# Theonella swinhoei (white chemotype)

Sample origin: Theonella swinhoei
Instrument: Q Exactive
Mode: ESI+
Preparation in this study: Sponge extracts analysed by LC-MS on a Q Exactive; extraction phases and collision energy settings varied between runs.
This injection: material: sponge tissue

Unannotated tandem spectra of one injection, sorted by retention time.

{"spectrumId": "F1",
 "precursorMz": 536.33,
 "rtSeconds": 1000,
 "peaks": [[104.1070, 3], [184.0731, 8], [356.3151, 3], [415.2576, 5], [433.2682, 100], [434.2716, 23]]}

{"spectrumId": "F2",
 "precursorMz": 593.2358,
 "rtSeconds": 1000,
 "peaks": [[57.9156, 2], [89.0601, 3], [98.0148, 2], [184.0729, 5], [187.1394, 3], [191.1065, 16], [317.1355, 3], [379.1148, 3], [550.4722, 4], [593.2347, 100]]}

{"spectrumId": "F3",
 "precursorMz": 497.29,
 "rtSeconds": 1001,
 "peaks": [[86.0970, 4], [104.1073, 70], [105.1105, 5], [184.0731, 100], [185.0765, 7], [325.2732, 8], [478.3284, 10], [479.3295, 3]]}

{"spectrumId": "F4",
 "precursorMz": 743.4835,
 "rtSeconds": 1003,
 "peaks": [[81.0705, 3], [92.0996, 6], [95.0860, 11], [195.0027, 100], [197.8578, 3], [384.1008, 3], [426.4336, 3], [523.1350, 3], [549.4905, 10], [575.3914, 3], [595.2494, 16], [596.2562, 3], [603.5341, 22]]}

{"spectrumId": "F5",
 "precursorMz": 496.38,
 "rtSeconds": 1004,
 "peaks": [[86.0969, 4], [104.1073, 66], [105.1105, 3], [184.0732, 100], [185.0767, 5], [325.2732, 7], [478.3285, 11], [479.3327, 4]]}

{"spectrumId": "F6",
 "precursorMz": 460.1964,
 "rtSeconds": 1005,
 "peaks": [[73.0291, 4], [82.0415, 3], [85.0289, 2], [89.0601, 4], [97.0290, 7], [107.0863, 3], [115.0391, 2], [119.0856, 100], [120.0882, 4], [133.0647, 31], [133.0858, 2], [135.0806, 15], [150.0676, 4], [195.1211, 2], [265.1070, 3], [366.0212, 2]]}

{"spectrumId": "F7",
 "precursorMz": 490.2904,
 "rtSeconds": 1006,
 "peaks": [[119.0855, 4], [120.9661, 8], [164.0082, 5], [300.2606, 5], [327.2883, 11], [429.2370, 16], [430.2401, 6], [447.2474, 100], [448.2517, 25], [490.2873, 6]]}

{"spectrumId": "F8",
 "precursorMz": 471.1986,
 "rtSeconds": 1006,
 "peaks": [[57.0707, 2], [71.0861, 3], [81.0704, 3], [83.0861, 2], [95.0859, 3], [97.1015, 3], [109.1015, 3], [111.1171, 2], [123.1170, 2], [155.0101, 8], [243.2321, 2], [299.2575, 100], [300.2610, 21], [327.2888, 2], [329.2956, 6], [435.2502, 3], [471.1983, 70]]}

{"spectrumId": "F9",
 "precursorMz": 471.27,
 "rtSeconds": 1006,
 "peaks": [[95.0859, 3], [155.0099, 6], [299.2574, 100], [300.2610, 22], [329.2943, 6], [435.2518, 3]]}

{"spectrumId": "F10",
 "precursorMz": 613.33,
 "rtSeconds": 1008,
 "peaks": [[133.0859, 3], [353.3047, 23], [354.3367, 100], [613.3350, 47]]}

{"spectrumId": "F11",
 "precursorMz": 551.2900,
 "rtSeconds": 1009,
 "peaks": [[86.0969, 4], [104.1074, 41], [184.0732, 100], [185.0761, 7], [509.2634, 4], [532.3787, 6], [533.2791, 51], [533.3699, 2], [534.2830, 17], [551.2889, 25]]}

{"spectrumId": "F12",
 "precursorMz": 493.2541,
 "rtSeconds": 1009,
 "peaks": [[58.0660, 3], [69.0557, 3], [71.0865, 3], [72.0814, 3], [79.9945, 3], [81.0704, 4], [83.0861, 3], [95.0856, 3], [104.1073, 35], [111.1167, 3], [168.0793, 4], [176.9925, 18], [184.0731, 45], [195.0028, 100], [299.2573, 36], [300.2618, 6], [307.1100, 3], [339.2904, 19], [363.1715, 13], [401.2081, 6], [417.2983, 4], [419.2331, 4], [449.2544, 7], [475.2353, 3], [493.2491, 31]]}

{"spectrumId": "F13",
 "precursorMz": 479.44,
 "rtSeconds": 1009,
 "peaks": [[119.0855, 13], [227.1577, 4], [325.2725, 9], [339.2888, 100], [423.3762, 10], [424.3792, 4], [461.4280, 10], [462.4303, 5], [479.4386, 40]]}

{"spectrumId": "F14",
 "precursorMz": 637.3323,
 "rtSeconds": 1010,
 "peaks": [[184.0721, 2], [265.0075, 5], [283.0184, 100], [284.0226, 6], [355.3206, 26], [356.3236, 10]]}

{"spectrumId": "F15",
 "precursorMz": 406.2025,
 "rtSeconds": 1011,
 "peaks": [[94.0655, 3], [119.0603, 3], [195.0912, 4], [212.1178, 100], [213.1211, 13], [313.1444, 8], [406.2020, 25]]}

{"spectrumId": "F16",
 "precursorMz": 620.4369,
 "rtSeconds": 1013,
 "peaks": [[57.0707, 30], [73.0290, 52], [87.0445, 20], [89.0602, 100], [107.0707, 3], [117.0551, 2], [121.0651, 16], [131.0704, 8], [133.0859, 93], [134.0895, 3], [147.0805, 8], [149.0959, 4], [163.1124, 2], [165.0906, 21], [175.0960, 3], [177.1122, 28], [191.1065, 6], [205.1070, 3], [209.1168, 9], [211.1334, 3], [233.1897, 20], [234.1940, 2], [277.2157, 51], [278.2184, 7], [321.2425, 4], [603.4071, 3]]}

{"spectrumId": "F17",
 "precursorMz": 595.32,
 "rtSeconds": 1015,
 "peaks": [[155.0104, 12], [176.9086, 6], [184.0733, 8], [203.0508, 6], [265.0076, 25], [311.2563, 7], [353.3018, 21], [415.2576, 79], [446.2218, 23], [448.1098, 6], [503.1771, 7], [550.4691, 9], [551.4807, 8], [595.3227, 100]]}

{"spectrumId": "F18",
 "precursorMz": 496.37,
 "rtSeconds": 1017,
 "peaks": [[86.0969, 4], [104.1073, 73], [105.1104, 3], [184.0731, 100], [185.0768, 5], [325.2731, 10], [478.3288, 10], [479.3315, 3]]}

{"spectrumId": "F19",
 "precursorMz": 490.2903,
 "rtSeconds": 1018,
 "peaks": [[73.0290, 2], [120.9662, 6], [145.9979, 3], [164.0080, 4], [195.0027, 4], [300.2612, 3], [327.2881, 11], [328.2928, 2], [429.2376, 18], [430.2401, 5], [447.2474, 100], [448.2508, 25], [490.2898, 7]]}

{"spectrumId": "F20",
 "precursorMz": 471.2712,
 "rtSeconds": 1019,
 "peaks": [[57.0706, 2], [69.0704, 2], [71.0861, 3], [81.0703, 4], [83.0860, 3], [95.0859, 4], [97.1015, 3], [109.1014, 3], [111.1169, 3], [123.1166, 2], [155.0100, 8], [299.2573, 100], [300.2606, 21], [327.2888, 3], [328.2936, 4], [329.2948, 14]]}

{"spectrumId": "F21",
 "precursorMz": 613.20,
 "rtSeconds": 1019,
 "peaks": [[89.0603, 2], [92.1066, 4], [133.0861, 5], [155.0098, 2], [191.1068, 6], [353.3047, 26], [354.3368, 100], [465.1873, 44], [466.1928, 12], [613.2035, 75]]}

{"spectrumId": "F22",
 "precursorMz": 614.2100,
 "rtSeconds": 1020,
 "peaks": [[95.0859, 2], [97.1015, 2], [109.1012, 2], [155.0100, 2], [299.2920, 2], [353.3041, 6], [354.3367, 33], [355.3190, 100], [465.1872, 6], [466.1898, 3], [614.2062, 6]]}

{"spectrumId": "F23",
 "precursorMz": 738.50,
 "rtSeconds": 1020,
 "peaks": [[120.9660, 5], [164.0079, 12], [237.2208, 3], [239.2366, 3], [311.2574, 4], [549.4871, 100], [550.4907, 40], [575.5044, 4], [576.5063, 3], [597.4854, 13], [598.4880, 4], [695.4650, 4], [738.5078, 3]]}

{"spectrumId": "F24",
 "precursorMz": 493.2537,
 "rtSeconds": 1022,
 "peaks": [[57.0679, 2], [57.0707, 3], [69.0708, 3], [104.1072, 27], [122.9194, 3], [123.1175, 4], [130.0552, 3], [176.9928, 15], [184.0728, 32], [195.0027, 100], [196.0049, 3], [205.1089, 3], [299.2576, 40], [300.2608, 7], [339.2488, 4], [339.2884, 11], [363.1714, 25], [364.1749, 4], [401.2019, 4], [417.2972, 18], [419.2330, 4], [449.2533, 12], [455.9050, 3], [475.3341, 3], [476.3140, 4], [493.2472, 15]]}

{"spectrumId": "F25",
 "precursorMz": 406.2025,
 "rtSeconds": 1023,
 "peaks": [[94.0655, 3], [195.0914, 4], [212.1179, 100], [213.1214, 12], [313.1440, 7], [314.1466, 2], [406.2017, 23]]}

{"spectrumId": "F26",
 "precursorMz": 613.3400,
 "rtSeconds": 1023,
 "peaks": [[89.0603, 7], [92.0996, 3], [133.0856, 10], [177.1114, 2], [353.3045, 21], [354.3367, 100], [613.3340, 73]]}

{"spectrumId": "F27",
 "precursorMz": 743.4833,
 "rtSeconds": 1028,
 "peaks": [[73.9774, 3], [83.0857, 3], [89.0600, 3], [95.0855, 3], [120.0975, 3], [130.0397, 3], [163.0414, 3], [187.9109, 3], [195.0027, 100], [224.2017, 3], [549.4872, 12], [582.6051, 3], [603.5345, 25]]}

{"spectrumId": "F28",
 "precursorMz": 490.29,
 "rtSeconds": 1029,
 "peaks": [[89.0600, 6], [133.0855, 7], [164.0082, 3], [278.2197, 4], [327.2889, 5], [360.2103, 6], [429.2368, 20], [430.2411, 5], [447.2472, 100], [448.2506, 25], [472.3340, 3], [490.2896, 16]]}

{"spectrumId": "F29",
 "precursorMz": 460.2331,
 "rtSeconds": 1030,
 "peaks": [[69.0705, 11], [105.0337, 13], [123.0440, 3], [149.0232, 4], [167.0337, 3], [191.1064, 100], [192.1098, 11], [217.0854, 2], [235.0962, 15], [236.0997, 2], [253.1066, 8], [321.1691, 56], [322.1727, 12], [357.1323, 8], [358.1357, 2], [425.1949, 4]]}

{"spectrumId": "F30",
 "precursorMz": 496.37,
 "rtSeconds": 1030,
 "peaks": [[86.0969, 4], [104.1073, 72], [105.1106, 4], [184.0731, 100], [185.0768, 6], [325.2733, 10], [478.3284, 11], [479.3315, 3]]}
